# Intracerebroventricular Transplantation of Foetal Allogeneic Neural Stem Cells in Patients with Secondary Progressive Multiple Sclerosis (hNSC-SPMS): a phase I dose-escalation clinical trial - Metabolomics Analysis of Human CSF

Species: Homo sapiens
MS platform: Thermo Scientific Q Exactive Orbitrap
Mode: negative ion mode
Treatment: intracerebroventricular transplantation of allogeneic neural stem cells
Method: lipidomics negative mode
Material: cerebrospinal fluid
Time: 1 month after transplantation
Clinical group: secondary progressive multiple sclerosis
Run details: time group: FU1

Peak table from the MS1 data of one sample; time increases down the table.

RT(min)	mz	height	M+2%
3.22	715.0528	2.3e4	-
3.22	669.1418	2.0e4	-
3.22	838.1624	1.7e4	-
3.22	250.1562	1.7e4	-
3.22	299.0509	1.5e4	-
3.22	185.0924	1.3e4	-
3.22	164.0708	1.2e4	-
3.22	154.0499	1.2e4	-
3.23	861.0908	3.6e4	-
3.24	655.0895	6.9e4	-
3.24	894.2055	5.6e4	53
3.24	868.1880	5.0e4	50
3.24	867.1877	3.9e4	-
3.24	877.2162	2.7e4	-
3.24	811.1365	2.3e4	-
3.24	460.0803	2.1e4	-
3.24	439.3793	2.0e4	-
3.24	211.1336	1.2e4	-
3.24	827.1751	5.2e4	50
3.24	876.1464	2.9e4	43
3.24	879.2151	2.3e4	-
3.24	977.1892	1.5e4	-
3.25	956.1545	9.6e4	59
3.25	929.1329	4.1e4	106
3.25	345.0343	3.0e4	-
3.25	714.0546	2.8e4	-
3.25	239.4449	1.9e4	-
3.25	837.1321	1.5e4	-
3.25	165.2611	1.3e4	-
3.25	173.1175	1.3e4	-
3.25	270.2157	1.0e4	-
3.26	222.6842	3.5e4	-
3.26	152.0707	2.5e4	-
3.26	392.9656	1.3e4	-
3.26	147.0553	1.1e4	-
3.27	271.2282	1.0e4	-
3.27	875.1449	2.8e4	-
3.27	161.0447	1.8e4	-
3.27	520.3928	1.7e4	-
3.27	361.9897	1.3e4	-
3.28	224.1404	2.4e4	-
3.28	177.1026	1.8e4	-
3.28	219.1135	1.7e4	-
3.28	234.1249	1.6e4	-
3.28	150.0550	1.4e4	-
3.29	238.9898	3.7e4	-
3.29	191.9833	2.5e4	-
3.29	784.1120	2.1e4	-
3.29	441.0178	1.8e4	-
3.29	253.1557	1.6e4	-
3.29	175.0869	1.5e4	-
3.29	479.3743	1.4e4	-
3.29	279.1718	1.3e4	-
3.30	283.0289	8.7e4	21
3.30	339.3269	6.2e4	-
3.30	376.9879	2.6e4	-
3.30	237.0288	2.3e4	-
3.30	453.3952	1.9e4	-
3.30	378.9844	1.5e4	-
3.30	191.0820	1.5e4	-
3.30	394.9818	1.4e4	-
3.30	331.0196	1.4e4	-
3.30	432.1244	1.3e4	-
3.30	730.1785	8.9e4	-
3.30	146.9649	7.9e4	-
3.30	731.1767	7.7e4	-
3.30	127.0501	1.8e4	-
3.30	733.1748	1.8e4	-
3.30	220.1091	1.5e4	-
3.30	213.1241	1.5e4	-
3.30	218.9989	1.4e4	-
3.30	194.1180	1.4e4	-
3.30	330.0235	1.3e4	-
3.31	524.1123	2.0e4	-
3.31	361.0122	1.9e4	-
3.31	243.9531	1.8e4	-
3.31	669.1416	1.2e4	-
3.32	344.0389	3.6e4	-
3.32	284.9909	1.7e4	-
3.32	469.0296	1.1e4	-
3.33	299.0065	4.8e4	-
3.33	761.5839	3.4e4	-
3.33	767.2061	2.8e4	43
3.33	675.1274	2.7e4	-
3.33	365.0321	2.3e4	-
3.33	337.2365	2.2e4	-
3.33	165.1024	1.8e4	-
3.33	425.0405	1.7e4	-
3.33	330.9838	1.7e4	-
3.33	125.0708	1.5e4	-
3.33	223.1084	1.5e4	-
3.33	152.0819	1.3e4	-
3.33	231.1430	1.3e4	-
3.33	196.0974	1.3e4	-
3.33	265.1560	1.2e4	-
3.33	211.9189	1.2e4	-
3.33	200.1732	1.1e4	-
3.33	245.1507	1.0e4	-
3.33	563.1300	2.6e4	-
3.33	377.9855	2.4e4	-
3.33	654.1444	2.0e4	-
3.33	188.0824	1.3e4	-
3.33	564.1311	1.3e4	-
3.33	417.3227	1.3e4	-
3.33	787.5980	1.2e4	-
3.33	182.1180	1.0e4	-
3.34	244.1555	1.4e4	-
3.34	199.0458	1.2e4	-
3.34	351.0165	1.2e4	-
3.34	201.3219	1.1e4	-
3.34	235.1450	1.1e4	-
3.35	374.9925	3.6e4	-
3.35	870.1681	3.5e4	-
3.35	189.0068	3.0e4	-
3.35	188.0099	2.3e4	-
3.35	393.9631	1.9e4	-
3.35	202.0981	1.4e4	-
3.35	196.1086	1.1e4	-
3.36	359.0152	1.1e5	-
3.36	343.0374	1.1e5	-
3.36	353.3429	3.8e4	-
3.36	269.0133	3.1e4	-
3.36	172.9934	2.1e4	-
3.36	188.9712	2.0e4	-
3.36	271.9409	1.8e4	-
3.36	790.5612	1.6e4	-
3.36	167.0193	1.1e4	-
3.36	173.0712	9.2e3	-
3.36	896.1915	4.3e4	57
3.36	871.1654	3.9e4	38
3.36	815.1801	3.6e4	54
3.36	194.9812	2.6e4	-
3.36	179.0818	2.3e4	-
3.36	840.5771	2.2e4	-
3.36	177.9675	1.9e4	-
3.36	259.1219	1.5e4	-
3.36	284.1701	1.4e4	-
3.36	205.0978	1.4e4	-
3.36	189.1027	1.1e4	-
3.36	281.1510	1.1e4	-
3.36	203.0591	1.1e4	-
3.36	240.1606	1.1e4	-
3.36	232.1554	8.7e3	-
3.37	833.1907	5.9e4	60
3.37	157.0973	5.3e4	-
3.37	869.1664	3.9e4	-
3.37	816.5767	2.3e4	-
3.37	208.9499	2.2e4	-
3.37	400.9989	1.5e4	-
3.37	304.9795	1.1e4	-
3.37	192.9944	1.1e4	-
3.37	270.2159	1.1e4	-
3.38	344.9993	4.7e4	-
3.38	364.9887	1.0e4	-
3.38	386.9835	8.6e3	-
3.39	533.3524	3.9e4	-
3.39	198.0766	1.5e4	-
3.39	226.1083	1.1e4	-
3.39	162.0664	9.5e3	-
3.40	288.1820	2.3e4	-
3.40	162.9645	1.4e4	-
3.40	209.0929	1.4e4	-
3.40	501.0881	1.1e4	-
3.40	329.0219	3.8e4	-
3.40	270.1464	1.3e4	-
3.40	190.9855	1.1e4	-
3.40	135.0552	1.1e4	-
3.40	431.0332	1.0e4	-
3.40	327.1929	8.7e3	-
3.41	231.1432	1.2e4	-
3.41	255.1717	9.5e3	-
3.41	395.0692	8.3e3	-
3.42	367.3585	7.3e4	-
3.42	199.1084	1.2e4	-
3.42	241.1194	1.1e4	-
3.42	222.9768	4.1e4	-
3.42	231.0905	1.2e4	-
3.42	596.1016	1.1e4	-
3.42	183.1021	1.1e4	-
3.42	184.1337	9.3e3	-
3.42	143.9904	9.2e3	-
3.42	226.1197	8.9e3	-
3.43	594.3758	1.7e4	-
3.43	821.5677	1.2e4	-
3.43	663.5692	1.1e4	-
3.43	171.0767	1.1e4	-
3.43	346.0014	9.0e3	-
3.44	818.5929	8.8e4	16
3.44	509.3621	4.8e4	-
3.44	189.9837	1.6e4	-
3.44	572.1125	1.2e4	-
3.44	475.3830	1.2e4	-
3.44	804.5776	1.1e4	-
3.44	195.0771	1.1e4	-
3.44	261.0295	8.7e3	-
3.45	237.9922	3.1e4	-
3.45	318.9943	2.1e4	-
3.45	535.4077	2.1e4	-
3.45	794.5488	9.6e3	-
3.45	173.0813	9.1e3	-
3.46	519.3911	4.7e4	-
3.46	381.3741	2.6e4	-
3.46	159.0140	2.5e4	-
3.46	511.3587	2.2e4	-
3.46	218.0427	1.4e4	-
3.46	254.9486	1.4e4	-
3.46	275.0455	9.1e3	-
3.46	167.1182	8.4e3	-
3.47	646.1319	1.3e4	-
3.47	146.0813	1.3e4	-
3.47	844.6086	1.2e4	-
3.47	203.0592	1.2e4	-
3.47	212.9476	1.2e4	-
3.47	192.1024	1.0e4	-
3.47	235.1451	1.0e4	-
3.47	238.1560	9.9e3	-
3.47	243.1351	9.8e3	-
3.47	233.1295	9.2e3	-
3.47	261.1457	1.9e4	-
3.47	229.9296	1.5e4	-
3.47	166.0977	1.4e4	-
3.47	242.1398	1.2e4	-
3.47	315.0063	1.1e4	-
3.47	647.1086	1.0e4	-
3.47	304.9793	8.9e3	-
3.47	214.1084	7.5e3	-
3.48	534.4093	9.9e4	-
3.48	474.3881	6.7e4	-
3.48	225.1243	2.9e4	-
3.48	135.0553	1.2e4	-
3.48	198.1243	1.1e4	-
3.48	701.3338	1.0e4	-
3.48	229.1443	9.7e3	-
3.48	321.0508	9.6e3	-
3.48	253.0755	9.3e3	-
3.48	448.0830	8.9e3	-
3.48	192.0774	8.8e3	-
3.48	134.0461	8.3e3	-
3.49	201.0614	4.7e4	-
3.49	212.1289	3.5e4	-
3.49	226.1445	3.3e4	-
3.49	267.1717	1.7e4	-
3.49	206.0932	1.3e4	-
3.49	160.0970	1.2e4	-
3.49	251.1402	1.2e4	-
3.49	143.0815	1.1e4	-
3.49	145.0860	1.0e4	-
3.49	281.1511	9.6e3	-
3.49	281.1874	9.6e3	-
3.49	212.1403	9.4e3	-
3.49	245.1062	9.1e3	-
3.49	184.0096	8.0e3	-
3.49	156.1021	1.4e4	-
3.49	286.0030	8.7e3	-
3.49	381.0100	8.0e3	-
3.50	520.3938	1.9e4	-
3.50	140.0819	1.2e4	-
3.50	341.2083	1.1e4	-
3.50	142.0863	1.1e4	-
3.50	327.1929	9.2e3	-
3.51	174.0013	2.2e4	-
3.51	247.0137	1.1e4	-
3.51	139.0502	8.3e3	-
3.51	131.0603	7.9e3	-
3.52	395.3896	1.9e4	-
3.52	245.1509	1.2e4	-
3.52	270.2160	8.8e3	-
3.52	159.1018	8.8e3	-
3.52	674.0983	7.8e3	-
3.52	593.3736	3.7e4	-
3.52	360.9770	1.5e4	-
3.52	227.1400	1.3e4	-
3.52	185.1289	8.0e3	-
3.53	282.2523	9.6e3	-
3.53	220.0139	9.6e3	-
3.53	261.0295	8.0e3	-
3.54	240.1608	8.3e3	-
3.55	182.0928	1.2e4	-
3.55	171.0767	1.2e4	-
3.55	238.1449	9.5e3	-
3.55	171.0142	9.0e3	-
3.55	235.1451	8.3e3	-
3.56	192.8559	1.0e4	-
3.56	214.1892	9.2e3	-
3.56	431.0331	8.5e3	-
3.57	535.4046	1.6e4	-
3.57	222.6794	1.5e4	-
3.57	211.1336	1.1e4	-
3.57	302.1977	8.0e3	-
3.57	547.4226	3.3e4	-
3.57	183.1021	9.7e3	-
3.57	232.9979	9.3e3	-
3.57	135.0553	8.3e3	-
3.57	192.1024	7.0e3	-
3.58	286.2029	8.0e3	-
3.59	284.1703	8.5e3	-
3.60	205.1594	9.9e3	-
3.61	223.3760	2.1e4	-
3.61	126.0548	1.1e4	-
3.61	215.0927	1.0e4	-
3.61	341.2084	8.1e3	-
3.61	177.9812	7.1e3	-
3.61	167.8336	7.1e3	-
3.62	224.0321	6.7e4	-
3.62	222.6835	1.5e4	-
3.62	779.5181	1.1e4	-
3.62	223.1200	1.0e4	-
3.62	184.1337	8.8e3	-
3.62	147.0554	8.1e3	-
3.62	214.1084	7.4e3	-
3.62	320.9550	1.0e4	-
3.63	270.2159	1.1e4	-
3.63	173.0813	9.7e3	-
3.63	168.0770	7.0e3	-
3.64	180.0772	8.6e3	-
3.65	169.0862	1.1e4	-
3.65	171.0142	1.0e4	-
3.65	275.0454	9.6e3	-
3.65	273.9791	8.7e3	-
3.65	292.2037	7.2e3	-
3.65	617.4830	5.4e4	18
3.65	145.0860	1.1e4	-
3.65	142.0499	7.4e3	-
3.66	655.5528	2.8e4	-
3.66	195.0771	8.6e3	-
3.66	171.0657	8.2e3	-
3.67	701.5415	5.3e4	-
3.68	605.4467	1.7e4	-
3.68	131.0702	1.0e4	-
3.68	485.0039	9.3e3	-
3.68	202.1444	9.2e3	-
3.68	168.9133	8.0e3	-
3.68	747.1379	9.9e3	-
3.68	431.0333	8.5e3	-
3.68	218.8763	7.6e3	-
3.69	535.4054	1.2e4	-
3.69	242.1398	9.5e3	-
3.70	702.5451	3.1e4	-
3.70	164.8386	8.6e3	-
3.70	478.2171	7.7e3	-
3.70	128.0341	7.0e3	-
3.71	779.5722	1.1e4	-
3.71	251.1403	7.4e3	-
3.71	175.1332	7.2e3	-
3.71	683.5839	2.3e4	-
3.71	782.5472	1.3e4	-
3.71	339.3271	7.8e3	-
3.71	255.1717	7.3e3	-
3.72	755.5278	1.2e4	-
3.72	245.1508	9.8e3	-
3.72	168.9133	8.9e3	-
3.73	202.1080	1.6e4	-
3.73	265.1560	8.2e3	-
3.73	279.1638	7.0e3	-
3.74	221.0488	9.3e3	-
3.74	689.5802	2.2e4	-
3.74	674.5678	9.8e3	-
3.74	154.9328	7.8e3	-
3.74	243.1795	6.9e3	-
3.75	391.3162	9.0e3	-
3.75	195.0770	8.8e3	-
3.75	240.1607	8.6e3	-
3.76	223.3757	1.6e4	-
3.76	220.0138	8.4e3	-
3.76	215.1287	7.4e3	-
3.76	134.0460	7.0e3	-
3.76	761.5614	7.5e4	-
3.76	704.5691	6.4e4	-
3.76	704.5988	2.6e4	-
3.76	340.2036	1.1e4	-
3.76	747.5464	1.0e4	-
3.76	214.1084	7.5e3	-
3.76	208.0975	7.5e3	-
3.77	687.5795	7.0e4	-
3.77	673.5635	1.4e4	-
3.77	737.5173	1.2e4	-
3.77	205.1593	8.9e3	-
3.77	723.5647	8.7e3	-
3.77	425.2766	8.0e3	-
3.79	231.1431	1.2e4	-
3.79	432.1245	1.2e4	-
3.79	361.0125	8.1e3	-
3.79	196.1086	7.8e3	-
3.79	197.9297	7.3e3	-
3.79	762.5638	4.5e4	-
3.79	705.5721	3.1e4	-
3.79	845.6376	1.6e4	-
3.79	148.0506	7.7e3	-
3.79	357.0143	6.8e3	-
3.80	468.2894	8.1e3	-
3.80	702.3373	8.0e3	-
3.80	449.0439	6.4e3	-
3.81	183.1020	9.9e3	-
3.81	306.2008	8.8e3	-
3.81	239.1587	8.0e3	-
3.81	455.2025	6.2e3	-
3.82	357.1416	1.1e4	-
3.82	172.9934	9.1e3	-
3.82	222.9885	8.8e3	-
3.82	270.2159	8.3e3	-
